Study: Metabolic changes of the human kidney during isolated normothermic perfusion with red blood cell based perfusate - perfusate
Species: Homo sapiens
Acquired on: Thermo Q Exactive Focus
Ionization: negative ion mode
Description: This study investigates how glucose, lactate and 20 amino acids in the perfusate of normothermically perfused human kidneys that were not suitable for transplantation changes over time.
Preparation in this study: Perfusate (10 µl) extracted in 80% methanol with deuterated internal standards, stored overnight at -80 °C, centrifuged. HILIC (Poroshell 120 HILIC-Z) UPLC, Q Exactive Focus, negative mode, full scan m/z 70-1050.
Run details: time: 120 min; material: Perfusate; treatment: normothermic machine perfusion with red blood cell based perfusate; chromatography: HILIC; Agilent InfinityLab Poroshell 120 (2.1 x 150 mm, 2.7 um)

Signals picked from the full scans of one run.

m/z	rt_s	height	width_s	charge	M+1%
125.900	831	3.9e4	5	-	-
193.026	831	3.5e4	6	-	-
187.097	831	3.2e4	23	-	-
111.001	832	4.0e4	2	-	-
175.020	833	2.2e5	6	-	-
91.031	833	3.7e4	2	-	-
185.154	834	3.6e4	149	-	-
119.000	834	4.9e4	43	-	-
202.035	834	3.1e4	20	-	-
96.977	835	7.6e4	6	-	-
80.012	835	4.8e4	22	-	-
91.031	836	4.1e4	4	-	-
193.026	837	3.5e4	6	-	-
115.007	838	2.5e5	16	-	-
76.970	838	6.1e4	5	-	-
174.907	838	5.0e4	5	-	-
125.900	838	4.3e4	8	-	-
119.001	838	3.2e4	8	-	-
175.005	839	5.0e4	18	-	-
78.958	839	2.3e5	12	-	-
140.972	839	3.8e4	20	-	-
83.033	839	3.6e4	6	-	-
111.009	840	6.1e4	80	-	-
141.063	840	3.3e4	11	-	-
252.944	840	3.0e4	53	-	-
193.025	840	3.7e4	4	-	-
96.977	842	7.2e4	8	-	-
194.029	843	3.1e4	229	-	-
175.023	844	4.1e4	2	-	-
76.970	844	7.0e4	5	-	-
159.077	844	3.2e4	4	-	-
96.977	846	6.0e4	1	-	-
193.026	846	4.6e4	8	-	-
78.958	846	2.2e5	8	-	-
125.900	847	4.0e4	15	-	-
91.031	847	3.9e4	16	-	-
78.958	848	2.2e5	6	-	-
96.977	848	7.5e4	2	-	-
175.018	848	2.2e5	17	-	-
156.895	848	3.0e4	7	-	-
